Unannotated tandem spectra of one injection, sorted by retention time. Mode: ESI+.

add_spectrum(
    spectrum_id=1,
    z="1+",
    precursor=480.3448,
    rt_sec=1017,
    mz=np.array([56.971,59.977,80.962,85.068,86.112,88.988,90.025,96.996,102.124,123.133,125.036,133.081,134.075,149.035,151.093,181.089,184.091,223.059,239.006,240.087,241.159,269.178,283.153,299.013,308.314,339.291,373.024,462.426]),
    intensity=np.array([0.119,0.106,0.094,0.093,0.356,0.702,0.108,0.099,0.132,0.084,0.166,0.510,0.079,0.214,0.099,0.228,0.507,0.136,0.121,0.442,0.084,0.227,0.129,0.095,0.089,1.000,0.112,0.236])
)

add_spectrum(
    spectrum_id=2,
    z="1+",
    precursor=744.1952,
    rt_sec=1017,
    mz=np.array([132.922,184.044,238.128,266.172,328.877,341.382,355.030,384.971,412.844,424.653,427.506,427.885,454.702,469.727,497.018,511.938,512.262,516.419,525.965,538.903,546.304,561.567,570.265,571.169,578.950,620.965,659.512,726.104]),
    intensity=np.array([0.123,1.000,0.113,0.281,0.104,0.194,0.268,0.128,0.170,0.103,0.155,0.239,0.325,0.248,0.215,0.448,0.128,0.111,0.178,0.662,0.213,0.142,0.158,0.104,0.180,0.664,0.148,0.127])
)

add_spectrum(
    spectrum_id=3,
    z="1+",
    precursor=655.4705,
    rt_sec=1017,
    mz=np.array([86.037,184.077,526.232,582.311,638.348]),
    intensity=np.array([0.032,1.000,0.029,0.154,0.115])
)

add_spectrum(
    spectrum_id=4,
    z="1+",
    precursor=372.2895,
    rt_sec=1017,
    mz=np.array([57.039,66.985,71.035,72.983,74.027,81.097,83.018,91.058,92.077,95.053,101.041,102.116,110.997,112.076,121.126,123.124,129.091,130.064,137.092,147.023,149.055,245.221,263.114,284.971,285.956,310.354,337.238,356.092]),
    intensity=np.array([0.413,0.300,0.378,0.701,0.265,0.531,0.295,0.658,0.267,0.466,0.552,0.234,0.959,0.291,0.301,0.330,1.000,0.341,0.251,0.592,0.390,0.684,0.673,0.469,0.942,0.371,0.507,0.440])
)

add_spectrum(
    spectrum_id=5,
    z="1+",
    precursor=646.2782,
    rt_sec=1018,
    mz=np.array([82.999,84.101,86.083,89.037,97.050,102.000,123.140,132.980,145.003,167.101,184.043,202.076,281.100,285.151,300.368,305.929,334.704,340.377,341.230,342.351,346.097,390.243,463.205,476.344,485.138,487.195,546.274,611.185]),
    intensity=np.array([0.022,0.034,0.024,0.031,0.022,0.124,0.031,0.031,0.021,0.023,0.319,0.042,0.034,0.029,0.021,1.000,0.022,0.171,0.067,0.024,0.023,0.029,0.022,0.025,0.029,0.029,0.024,0.027])
)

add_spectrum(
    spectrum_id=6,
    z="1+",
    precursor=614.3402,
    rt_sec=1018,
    mz=np.array([71.047,85.080,86.887,89.079,104.085,113.059,114.065,116.981,123.109,133.073,146.909,177.117,227.274,233.194,341.206,353.752,355.092,356.960,359.038,415.241,424.057,447.234,451.401,465.154,487.278,541.437,546.424,596.204]),
    intensity=np.array([0.045,0.034,0.072,0.312,0.033,0.037,0.048,0.045,0.046,0.408,0.259,0.099,0.041,0.034,0.144,0.044,0.035,0.044,0.061,0.083,0.039,0.035,0.095,0.038,0.847,0.048,1.000,0.049])
)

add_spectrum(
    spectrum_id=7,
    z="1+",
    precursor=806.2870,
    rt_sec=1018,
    mz=np.array([81.030,83.100,86.009,97.061,108.996,110.035,146.945,155.048,179.137,184.046,200.122,221.844,227.216,266.299,281.244,292.911,308.265,310.324,430.508,490.023,508.611,534.138,570.156,647.604,659.878,770.421,771.333,788.312]),
    intensity=np.array([0.044,0.053,0.124,0.129,0.037,0.037,0.061,0.056,0.053,1.000,0.038,0.040,0.038,0.055,0.069,0.036,0.059,0.057,0.033,0.085,0.040,0.059,0.037,0.048,0.032,0.083,0.038,0.568])
)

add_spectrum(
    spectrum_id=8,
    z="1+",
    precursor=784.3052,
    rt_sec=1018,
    mz=np.array([71.095,81.029,83.083,86.047,95.038,96.054,97.105,98.003,109.104,112.145,137.049,138.049,147.049,152.032,182.971,183.972,185.134,194.037,262.065,267.293,268.100,293.143,306.087,307.215,310.240,311.271,725.368,767.243]),
    intensity=np.array([0.065,0.108,0.115,0.167,0.312,0.085,0.062,0.063,0.114,0.062,0.091,0.057,0.095,0.056,0.066,0.923,0.151,0.065,0.069,0.136,0.244,0.050,0.148,0.238,0.476,1.000,0.058,0.058])
)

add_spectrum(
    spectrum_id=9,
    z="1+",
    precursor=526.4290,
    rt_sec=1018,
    mz=np.array([86.116,104.138,184.158,185.077,186.037,508.356]),
    intensity=np.array([0.029,0.024,1.000,0.450,0.317,0.039])
)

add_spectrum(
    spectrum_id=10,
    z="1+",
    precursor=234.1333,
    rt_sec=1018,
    mz=np.array([42.909,54.956,57.017,67.040,68.938,70.979,83.104,89.111,92.969,97.029,99.048,101.046,108.980,111.049,120.999,126.997,129.035,147.074,147.989,154.998,160.077,173.100,188.085,198.934,206.043,217.158,218.015,219.053]),
    intensity=np.array([0.117,0.181,0.173,0.048,0.057,0.149,0.166,0.121,0.058,0.080,0.067,0.187,0.042,0.717,0.060,0.075,0.146,0.055,0.043,0.961,0.047,1.000,0.067,0.055,0.105,0.961,0.058,0.085])
)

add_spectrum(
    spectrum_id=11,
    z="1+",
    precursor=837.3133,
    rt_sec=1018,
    mz=np.array([81.083,95.012,98.110,126.077,134.980,147.038,184.067,185.059,232.889,262.292,266.027,280.122,322.040,324.242,341.313,378.375,465.330,487.115,487.698,534.043,542.735,546.358,597.498,661.240,693.092,752.067,759.320,819.360]),
    intensity=np.array([0.458,0.362,0.570,0.233,0.259,0.279,0.977,0.261,0.266,0.449,0.245,1.000,0.229,0.232,0.387,0.301,0.239,0.281,0.210,0.426,0.244,0.539,0.234,0.236,0.335,0.231,0.240,0.296])
)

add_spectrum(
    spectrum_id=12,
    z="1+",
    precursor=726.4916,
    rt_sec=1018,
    mz=np.array([88.915,123.121,184.023,185.143,286.285,302.171,320.966,340.417,341.368,342.330,343.265,401.328,428.473,465.183,534.940,543.413,546.317,551.073,575.862,581.275,587.974,619.137,626.536,637.649,649.399,655.590,667.505,692.550]),
    intensity=np.array([0.044,0.082,1.000,0.049,0.042,0.060,0.040,0.089,0.115,0.101,0.083,0.042,0.073,0.049,0.044,0.152,0.086,0.054,0.050,0.043,0.040,0.053,0.042,0.050,0.053,0.045,0.095,0.199])
)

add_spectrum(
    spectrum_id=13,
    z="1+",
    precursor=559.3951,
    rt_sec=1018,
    mz=np.array([58.942,66.935,69.024,81.063,84.973,89.071,95.083,97.053,100.090,102.094,109.085,113.058,126.964,133.052,284.234,298.972,299.297,313.157,359.300,383.228,397.345,411.327,425.346,499.266,540.418,541.488]),
    intensity=np.array([0.024,0.066,0.030,0.073,0.049,0.029,0.079,0.033,0.030,0.056,0.024,0.044,0.036,0.030,0.020,0.109,0.081,0.205,0.023,0.048,0.107,1.000,0.088,0.117,0.025,0.031])
)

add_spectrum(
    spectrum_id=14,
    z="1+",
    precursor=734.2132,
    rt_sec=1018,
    mz=np.array([83.069,84.117,95.095,97.037,98.120,99.066,100.124,111.091,126.130,127.147,140.094,141.148,154.138,155.159,168.121,184.036,193.147,194.159,210.178,211.153,212.110,213.189,220.163,221.152,238.093,239.084,256.221,257.100]),
    intensity=np.array([0.033,0.055,0.070,0.035,0.104,0.048,0.048,0.068,0.251,0.099,0.225,0.113,0.244,0.112,0.074,0.164,0.071,0.051,0.945,1.000,0.402,0.440,0.114,0.191,0.169,0.170,0.607,0.709])
)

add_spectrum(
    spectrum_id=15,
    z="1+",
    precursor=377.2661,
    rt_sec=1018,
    mz=np.array([57.015,69.057,71.048,81.034,83.097,85.114,89.096,95.131,97.033,109.093,121.163,123.146,133.035,135.060,149.027,154.975,156.010,189.132,195.164,217.095,265.121,303.183,321.163,335.128,335.651,359.277,362.279]),
    intensity=np.array([0.118,0.021,0.046,0.046,0.025,0.051,0.065,0.066,0.022,0.075,0.031,0.043,0.036,0.031,0.054,0.021,0.030,0.028,0.025,0.022,0.089,0.116,1.000,0.205,0.023,0.105,0.043])
)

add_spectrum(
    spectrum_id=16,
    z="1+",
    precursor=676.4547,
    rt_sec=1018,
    mz=np.array([184.109,185.038,494.486]),
    intensity=np.array([1.000,0.218,0.021])
)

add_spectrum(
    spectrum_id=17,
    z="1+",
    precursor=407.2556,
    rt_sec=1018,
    mz=np.array([57.014,68.999,71.058,81.116,83.029,85.041,93.071,95.122,96.994,102.095,109.142,110.994,121.088,125.114,127.020,133.075,135.029,137.051,148.986,150.954,164.990,182.961,235.183,295.150,347.310,351.186,371.369,389.358]),
    intensity=np.array([0.099,0.100,0.120,0.114,0.064,0.076,0.021,0.140,0.043,0.033,0.098,0.037,0.036,0.023,0.669,0.026,0.045,0.062,0.057,0.047,1.000,0.158,0.029,0.087,0.022,0.221,0.022,0.165])
)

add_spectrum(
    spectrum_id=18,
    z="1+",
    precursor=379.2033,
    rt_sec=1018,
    mz=np.array([56.960,67.076,68.939,71.078,81.045,83.091,89.033,95.079,97.010,109.042,121.136,133.088,135.013,143.053,151.045,158.983,161.090,202.085,203.142,232.106,250.065,267.324,285.225,323.184,332.861,333.257,343.373,361.340]),
    intensity=np.array([0.185,0.103,0.131,0.104,0.103,0.130,0.079,0.289,0.195,0.219,0.107,0.130,0.116,0.113,0.071,0.078,0.090,0.112,0.083,0.362,0.456,0.133,0.068,1.000,0.080,0.070,0.080,0.241])
)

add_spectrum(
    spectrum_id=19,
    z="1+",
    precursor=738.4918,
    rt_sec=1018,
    mz=np.array([86.086,102.091,184.032,185.005,662.570,690.568,705.535]),
    intensity=np.array([0.031,0.032,1.000,0.160,0.031,0.077,0.051])
)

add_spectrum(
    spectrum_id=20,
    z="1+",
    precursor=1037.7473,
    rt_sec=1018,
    mz=np.array([353.270,707.591,721.581]),
    intensity=np.array([0.185,1.000,0.652])
)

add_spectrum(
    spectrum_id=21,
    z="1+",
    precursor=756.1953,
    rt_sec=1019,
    mz=np.array([83.073,85.913,101.938,113.034,123.160,147.030,183.874,184.964,279.197,323.254,342.655,384.423,426.051,440.651,459.535,468.159,482.678,516.406,524.832,535.002,546.375,552.285,556.996,613.109,698.497,725.209,729.448,739.638]),
    intensity=np.array([0.389,0.442,0.344,0.353,0.439,0.769,0.739,0.478,0.848,0.337,0.343,0.372,1.000,0.463,0.379,0.362,0.371,0.460,0.563,0.586,0.862,0.610,0.419,0.380,0.942,0.562,0.589,0.395])
)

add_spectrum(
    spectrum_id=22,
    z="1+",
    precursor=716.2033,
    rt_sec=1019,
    mz=np.array([83.062,89.030,98.032,111.997,121.122,126.125,140.122,154.105,177.105,184.035,193.228,210.189,212.197,220.085,238.181,256.150,356.688,357.015,384.779,426.729,468.833,483.885,511.029,514.739,542.924,578.958,606.037,663.295]),
    intensity=np.array([0.043,0.054,0.067,0.100,0.057,0.158,0.264,0.181,0.050,0.262,0.072,1.000,0.150,0.142,0.102,0.377,0.071,0.042,0.159,0.160,0.186,0.059,0.180,0.062,0.076,0.145,0.098,0.051])
)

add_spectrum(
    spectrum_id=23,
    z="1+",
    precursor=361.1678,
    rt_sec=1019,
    mz=np.array([56.998,81.054,95.093,97.090,119.005,121.034,122.081,123.105,129.020,159.048,163.059,177.129,178.160,179.092,180.104,184.898,197.052,210.950,213.044,214.916,228.939,230.904,279.033,281.126,295.129,297.168,305.158,343.284]),
    intensity=np.array([0.082,0.074,0.073,0.050,0.053,0.164,0.136,0.191,0.148,0.054,0.082,0.297,0.490,0.503,0.229,0.051,0.058,0.075,0.262,0.156,1.000,0.221,0.291,0.116,0.198,0.063,0.096,0.078])
)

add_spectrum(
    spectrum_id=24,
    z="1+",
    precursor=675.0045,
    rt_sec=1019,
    mz=np.array([135.166,183.996,185.022,354.675,355.180,369.727,381.866,382.674,383.662,396.705,397.961,399.126,402.355,424.714,425.166,425.816,439.772,440.874,466.040,466.923,468.057,481.818,508.869,509.312,523.771,551.018,555.787,582.984]),
    intensity=np.array([0.045,0.732,0.072,0.298,0.098,0.065,0.066,1.000,0.046,0.061,0.073,0.068,0.047,0.451,0.120,0.048,0.169,0.085,0.048,0.616,0.065,0.170,0.392,0.144,0.546,0.788,0.067,0.143])
)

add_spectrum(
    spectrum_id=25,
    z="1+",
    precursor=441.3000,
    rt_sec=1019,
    mz=np.array([54.944,56.958,67.066,71.074,81.054,83.096,85.112,95.096,97.119,99.058,109.128,111.087,117.063,121.120,123.116,135.106,149.166,159.030,165.165,247.250,260.149,265.211,283.329,312.209,340.334,341.308,352.115,381.298]),
    intensity=np.array([0.047,0.168,0.086,0.077,0.187,0.189,0.054,0.252,0.158,0.152,0.176,0.116,0.089,0.148,0.155,0.147,0.081,1.000,0.046,0.143,0.093,0.408,0.083,0.051,0.153,0.101,0.047,0.850])
)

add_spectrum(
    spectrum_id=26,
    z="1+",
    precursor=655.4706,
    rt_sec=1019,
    mz=np.array([73.061,137.115,149.158,156.135,183.954,185.044,262.042,283.271,309.156,398.239,465.147,473.500,549.268,583.407,585.262,597.309,600.240,603.212,638.474,639.314]),
    intensity=np.array([0.025,0.026,0.022,0.020,1.000,0.162,0.020,0.028,0.022,0.030,0.022,0.021,0.031,0.190,0.063,0.027,0.023,0.079,0.042,0.058])
)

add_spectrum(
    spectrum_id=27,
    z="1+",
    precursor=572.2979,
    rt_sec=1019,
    mz=np.array([70.969,95.030,112.967,118.940,123.145,133.028,147.032,161.045,184.050,185.003,189.149,193.216,202.048,276.759,284.064,284.813,286.325,287.271,323.256,327.671,397.428,426.189,439.191,466.946,513.397,517.024,531.341,555.342]),
    intensity=np.array([0.119,0.297,0.172,0.126,0.223,0.096,0.125,0.360,0.328,0.115,0.107,0.101,0.123,0.140,0.115,0.121,0.256,1.000,0.115,0.123,0.133,0.133,0.104,0.110,0.287,0.129,0.108,0.216])
)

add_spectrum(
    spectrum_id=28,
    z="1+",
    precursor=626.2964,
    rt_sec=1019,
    mz=np.array([73.068,149.021,150.997,166.997,184.058,221.098,222.020,223.075,225.037,226.032,227.061,239.122,240.112,241.000,282.027,283.064,295.123,296.071,297.116,299.115,300.979,315.073,340.295,369.111,370.235,371.168,524.248,580.191]),
    intensity=np.array([0.166,0.298,0.122,0.318,0.187,0.558,0.264,0.428,0.780,0.348,0.473,1.000,0.307,0.492,0.212,0.119,0.481,0.208,0.518,0.329,0.275,0.143,0.180,0.238,0.141,0.429,0.226,0.225])
)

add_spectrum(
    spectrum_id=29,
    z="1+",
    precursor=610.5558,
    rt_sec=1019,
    mz=np.array([73.059,88.008,95.121,110.995,170.105,184.031,212.192,221.149,239.099,268.261,269.944,270.854,284.221,285.031,298.925,327.219,355.146,361.069,399.258,464.191,493.492,497.384,510.729,511.073,511.591,539.457,557.405,557.795]),
    intensity=np.array([0.188,0.117,0.130,0.096,0.094,1.000,0.228,0.173,0.118,0.123,0.287,0.115,0.093,0.241,0.130,0.129,0.780,0.097,0.144,0.177,0.109,0.132,0.160,0.121,0.112,0.212,0.485,0.146])
)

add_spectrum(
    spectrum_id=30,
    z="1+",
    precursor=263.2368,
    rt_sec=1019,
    mz=np.array([57.052,66.951,67.954,71.066,81.094,82.099,93.111,95.051,95.940,109.093,110.041,122.099,122.931,124.076,134.060,134.960,148.122,150.994,162.028,164.158,166.213,190.109,194.017,217.980,220.929,222.183,235.140,246.202]),
    intensity=np.array([0.460,0.359,0.323,0.296,0.821,0.620,0.215,0.458,0.635,1.000,0.180,0.186,0.274,0.361,0.374,0.155,0.227,0.180,0.667,0.198,0.203,0.333,0.159,0.263,0.181,0.411,0.195,0.840])
)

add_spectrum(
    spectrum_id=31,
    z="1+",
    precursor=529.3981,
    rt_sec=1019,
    mz=np.array([104.112,184.083,258.078,346.264,511.455]),
    intensity=np.array([0.791,1.000,0.023,0.032,0.188])
)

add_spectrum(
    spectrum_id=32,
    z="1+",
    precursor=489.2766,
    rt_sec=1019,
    mz=np.array([57.001,74.063,97.040,104.991,119.040,123.051,148.969,233.106,251.197,291.157,303.087,319.080,321.107,348.332,359.083,375.040,375.385,377.145,411.085,415.194,419.087,433.225,471.402]),
    intensity=np.array([0.042,0.033,0.031,0.079,0.023,0.077,0.025,0.316,0.053,0.043,0.393,0.066,0.021,0.029,1.000,0.042,0.041,0.162,0.074,0.145,0.022,0.506,0.034])
)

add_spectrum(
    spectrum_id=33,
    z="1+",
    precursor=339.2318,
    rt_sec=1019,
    mz=np.array([56.959,57.992,69.013,71.064,81.069,83.065,84.079,95.061,97.099,102.118,107.909,109.095,121.080,123.119,147.027,149.089,161.116,164.088,176.006,177.132,213.176,227.103,228.095,258.168,269.125,283.261,284.219,322.343]),
    intensity=np.array([0.112,0.059,0.039,0.073,0.071,0.091,0.096,0.070,0.049,0.388,0.039,0.044,0.121,0.063,0.039,0.271,0.221,0.585,0.057,0.711,0.041,0.064,0.082,0.069,0.062,0.855,1.000,0.063])
)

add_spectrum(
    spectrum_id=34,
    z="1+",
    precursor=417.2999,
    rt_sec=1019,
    mz=np.array([54.992,57.038,69.036,72.993,81.067,83.118,85.122,95.087,109.102,111.085,119.075,120.051,121.056,135.065,147.113,149.033,166.940,191.237,247.143,265.299,315.269,339.277,343.189,346.846,357.295,361.140,381.251,399.323]),
    intensity=np.array([0.038,0.160,0.291,0.035,0.038,0.167,0.114,0.054,0.042,0.035,0.575,0.325,0.166,0.044,0.035,1.000,0.070,0.037,0.052,0.081,0.141,0.060,0.221,0.047,0.042,0.043,0.046,0.093])
)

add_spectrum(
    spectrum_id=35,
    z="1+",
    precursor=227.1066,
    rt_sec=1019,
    mz=np.array([54.954,56.932,66.955,69.004,71.024,73.094,79.036,81.013,83.056,85.025,90.997,93.084,95.076,97.085,100.076,107.025,109.016,111.054,118.982,121.097,123.115,135.102,156.997,171.147,181.094,185.121,199.081,209.131]),
    intensity=np.array([1.000,0.050,0.024,0.070,0.037,0.184,0.028,0.034,0.526,0.020,0.021,0.021,0.066,0.038,0.054,0.048,0.041,0.025,0.022,0.028,0.043,0.031,0.028,0.045,0.040,0.039,0.047,0.100])
)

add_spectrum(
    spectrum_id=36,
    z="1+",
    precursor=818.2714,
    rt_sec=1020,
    mz=np.array([81.058,89.047,95.091,97.046,109.113,111.096,123.002,133.125,137.109,177.122,184.062,208.119,214.010,250.116,278.287,279.126,280.177,280.913,294.334,296.177,304.217,306.341,322.151,476.481,490.051,553.048,754.106,782.248]),
    intensity=np.array([0.123,0.206,0.260,0.134,0.196,0.122,0.229,0.277,0.096,0.085,0.390,0.083,0.096,0.199,0.402,0.164,0.179,0.095,0.287,0.522,0.408,1.000,0.893,0.091,0.084,0.091,0.099,0.200])
)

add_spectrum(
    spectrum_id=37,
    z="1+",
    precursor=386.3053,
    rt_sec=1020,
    mz=np.array([68.982,72.953,73.913,91.018,99.101,109.038,123.020,149.038,150.053,166.980,168.013,221.164,222.079,223.972,225.079,226.021,226.971,228.126,239.067,240.068,245.119,282.244,296.081,298.880,299.223,300.092,314.312,368.261]),
    intensity=np.array([0.041,0.219,0.161,0.172,0.084,0.065,0.059,0.246,0.156,0.232,0.099,0.313,0.465,0.041,0.976,1.000,0.136,0.196,0.309,0.471,0.070,0.087,0.120,0.101,0.055,0.323,0.046,0.051])
)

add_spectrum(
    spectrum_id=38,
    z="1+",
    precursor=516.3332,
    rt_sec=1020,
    mz=np.array([71.020,83.046,85.072,88.092,95.112,100.079,104.074,119.123,121.064,135.108,141.108,147.029,184.002,271.301,280.995,305.298,369.206,415.273,431.072,431.466,456.330,457.261,457.653,460.256,481.343,498.311,498.782,499.362]),
    intensity=np.array([0.054,0.054,0.410,0.122,0.067,0.049,0.193,1.000,0.091,0.252,0.064,0.056,0.066,0.081,0.066,0.060,0.065,0.158,0.051,0.059,0.053,0.321,0.059,0.305,0.047,0.108,0.077,0.114])
)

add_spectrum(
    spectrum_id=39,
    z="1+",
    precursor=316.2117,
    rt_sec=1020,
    mz=np.array([54.970,57.000,57.909,68.955,70.984,83.057,84.984,90.988,102.088,121.107,122.111,123.109,138.990,140.079,144.148,149.956,151.023,159.005,176.021,184.209,203.095,204.229,216.118,227.030,253.231,256.026,257.188,260.178]),
    intensity=np.array([0.046,0.185,0.053,0.041,0.077,0.049,0.081,0.045,0.322,0.105,0.055,0.220,0.079,0.109,0.043,0.045,0.080,0.194,0.238,0.103,0.075,0.060,1.000,0.043,0.077,0.053,0.075,0.048])
)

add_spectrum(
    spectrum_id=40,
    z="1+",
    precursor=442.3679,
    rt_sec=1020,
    mz=np.array([56.930,69.058,81.091,83.090,85.080,95.037,97.122,99.073,100.121,102.126,111.074,117.031,121.131,123.136,135.124,159.000,160.023,248.174,265.262,266.268,285.184,313.134,341.253,342.340,381.265,382.303,389.271,407.376]),
    intensity=np.array([0.279,0.181,0.241,0.188,0.233,0.250,0.212,0.137,0.092,0.658,0.201,0.120,0.148,0.226,0.081,0.996,0.335,0.146,0.152,0.320,0.091,0.085,0.114,0.128,0.090,1.000,0.085,0.115])
)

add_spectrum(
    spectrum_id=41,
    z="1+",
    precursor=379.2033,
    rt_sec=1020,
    mz=np.array([54.902,70.944,81.036,83.091,84.078,85.045,89.032,95.077,96.979,109.062,111.134,123.051,133.126,135.068,137.107,138.001,152.161,180.041,193.072,195.072,232.165,233.107,251.194,306.220,324.156,345.269,362.270,363.222]),
    intensity=np.array([0.198,0.435,0.391,0.406,0.176,0.338,0.594,0.612,0.203,0.248,0.260,0.353,0.245,0.215,0.224,0.193,0.193,0.198,0.188,0.208,0.247,0.273,0.307,0.174,1.000,0.355,0.182,0.320])
)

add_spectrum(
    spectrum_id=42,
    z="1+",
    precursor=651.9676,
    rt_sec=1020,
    mz=np.array([71.046,83.117,184.122,269.745,355.816,382.760,384.050,398.435,398.857,425.804,430.374,440.788,442.098,467.881,509.508,509.984,513.056,513.705,521.757,524.938,525.285,527.265,540.038,551.907,583.994,592.280,624.678,642.824]),
    intensity=np.array([0.085,0.086,0.213,0.096,0.378,0.112,0.440,0.162,0.161,0.616,0.094,0.244,0.082,0.884,0.087,1.000,0.137,0.087,0.080,0.527,0.132,0.091,0.083,0.883,0.622,0.132,0.100,0.089])
)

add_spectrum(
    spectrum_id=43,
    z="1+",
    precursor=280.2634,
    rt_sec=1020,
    mz=np.array([54.926,56.976,57.951,59.036,67.034,69.046,71.032,80.990,83.071,93.052,95.868,97.083,107.056,109.111,110.967,113.974,121.079,123.070,137.102,149.006,149.951,163.164,170.056,181.940,207.063,224.264,245.012,262.161]),
    intensity=np.array([0.057,0.299,0.097,0.053,0.091,0.095,0.051,0.234,0.142,0.064,0.057,0.118,0.080,0.098,0.076,0.046,0.044,0.105,0.062,1.000,0.941,0.056,0.040,0.050,0.050,0.038,0.053,0.063])
)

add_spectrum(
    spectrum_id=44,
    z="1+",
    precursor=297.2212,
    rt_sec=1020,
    mz=np.array([54.928,56.960,69.007,70.997,73.102,75.056,81.082,83.079,85.033,91.033,95.030,97.090,107.141,109.101,111.060,121.055,123.131,133.011,135.072,224.992,226.049,227.020,229.017,241.133,279.179,280.966,283.018,297.217]),
    intensity=np.array([0.156,0.278,0.175,0.136,0.206,0.065,0.198,0.142,0.084,0.193,0.204,0.160,0.066,0.134,0.099,0.109,0.090,0.228,0.115,0.269,0.135,1.000,0.177,0.117,0.153,0.116,0.138,0.823])
)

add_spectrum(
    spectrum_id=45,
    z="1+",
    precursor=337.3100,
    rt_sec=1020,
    mz=np.array([54.955,56.972,66.942,69.026,71.010,80.950,83.000,85.078,95.081,97.078,107.143,109.118,111.097,123.023,133.038,135.097,137.150,148.970,151.033,161.097,175.090,221.182,249.171,263.030,277.163,281.082,319.227,320.294]),
    intensity=np.array([0.320,0.736,0.476,0.602,0.226,0.861,0.672,0.292,0.995,0.640,0.205,1.000,0.266,0.655,0.243,0.243,0.309,0.259,0.243,0.249,0.250,0.239,0.248,0.239,0.224,0.399,0.295,0.298])
)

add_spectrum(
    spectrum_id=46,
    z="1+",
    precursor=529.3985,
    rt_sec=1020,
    mz=np.array([60.002,74.060,104.124,105.103,184.044,185.005,258.123,347.356,369.356,453.298,471.283,512.437]),
    intensity=np.array([0.021,0.025,0.775,0.206,1.000,0.271,0.024,0.033,0.023,0.020,0.037,0.242])
)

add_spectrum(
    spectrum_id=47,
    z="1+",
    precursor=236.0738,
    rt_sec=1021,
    mz=np.array([56.033,56.932,57.931,59.032,76.932,82.975,87.118,96.133,101.995,104.105,104.999,107.046,133.131,134.980,135.962,140.993,150.080,159.065,162.057,166.081,171.098,178.141,178.982,180.095,208.165,218.278,219.026,221.207]),
    intensity=np.array([0.131,0.446,0.175,0.059,0.108,0.041,0.039,0.039,0.044,0.145,0.108,0.051,0.085,0.067,0.030,0.529,0.030,0.053,0.025,0.028,0.050,0.041,0.109,0.332,0.026,0.052,1.000,0.028])
)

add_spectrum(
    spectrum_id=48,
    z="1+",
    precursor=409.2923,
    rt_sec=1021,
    mz=np.array([56.998,69.014,71.041,81.026,83.116,89.058,95.102,97.102,109.038,111.147,121.147,123.154,133.018,149.162,151.098,165.019,179.172,195.102,196.060,197.198,228.901,245.009,253.135,271.005,335.233,353.251,353.904,391.307]),
    intensity=np.array([0.055,0.051,0.032,0.050,0.049,0.044,0.088,0.028,0.074,0.029,0.032,0.080,0.043,0.036,0.039,0.036,0.077,0.170,0.038,0.426,0.135,0.030,0.454,0.127,0.030,1.000,0.034,0.114])
)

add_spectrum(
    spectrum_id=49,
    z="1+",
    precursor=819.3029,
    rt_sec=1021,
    mz=np.array([81.004,88.999,95.116,107.143,123.155,125.161,135.147,149.074,161.062,182.114,184.154,214.234,228.160,262.082,266.161,279.246,280.150,281.203,288.279,296.343,297.268,306.295,307.031,322.319,323.153,324.219,757.373,784.292]),
    intensity=np.array([0.083,0.033,0.096,0.055,0.088,0.031,0.058,0.068,0.032,0.043,0.068,0.040,0.048,0.052,0.090,0.046,0.098,0.070,0.322,0.034,0.051,0.799,0.040,0.091,0.094,1.000,0.042,0.076])
)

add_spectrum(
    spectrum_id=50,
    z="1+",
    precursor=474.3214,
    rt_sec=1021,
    mz=np.array([56.901,123.063,141.073,151.141,179.129,196.205,196.828,197.212,261.153,262.101]),
    intensity=np.array([0.035,0.039,0.167,0.026,0.034,0.046,0.033,1.000,0.270,0.023])
)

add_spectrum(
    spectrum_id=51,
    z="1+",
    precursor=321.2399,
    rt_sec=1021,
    mz=np.array([56.972,67.063,69.000,80.959,83.051,95.070,97.061,98.971,107.073,109.108,121.074,123.088,133.153,135.041,136.988,147.077,149.042,151.069,159.000,163.036,165.070,171.071,181.079,193.134,207.230,227.136,265.136,303.200]),
    intensity=np.array([0.420,0.209,0.615,0.367,0.395,0.454,0.418,0.873,0.191,0.454,0.296,0.343,0.208,0.286,0.165,0.141,0.415,0.154,0.149,0.168,0.233,0.130,0.136,0.137,0.188,0.236,1.000,0.632])
)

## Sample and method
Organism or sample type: Homo sapiens
Instrument: Orbitrap Eclipse
Preparation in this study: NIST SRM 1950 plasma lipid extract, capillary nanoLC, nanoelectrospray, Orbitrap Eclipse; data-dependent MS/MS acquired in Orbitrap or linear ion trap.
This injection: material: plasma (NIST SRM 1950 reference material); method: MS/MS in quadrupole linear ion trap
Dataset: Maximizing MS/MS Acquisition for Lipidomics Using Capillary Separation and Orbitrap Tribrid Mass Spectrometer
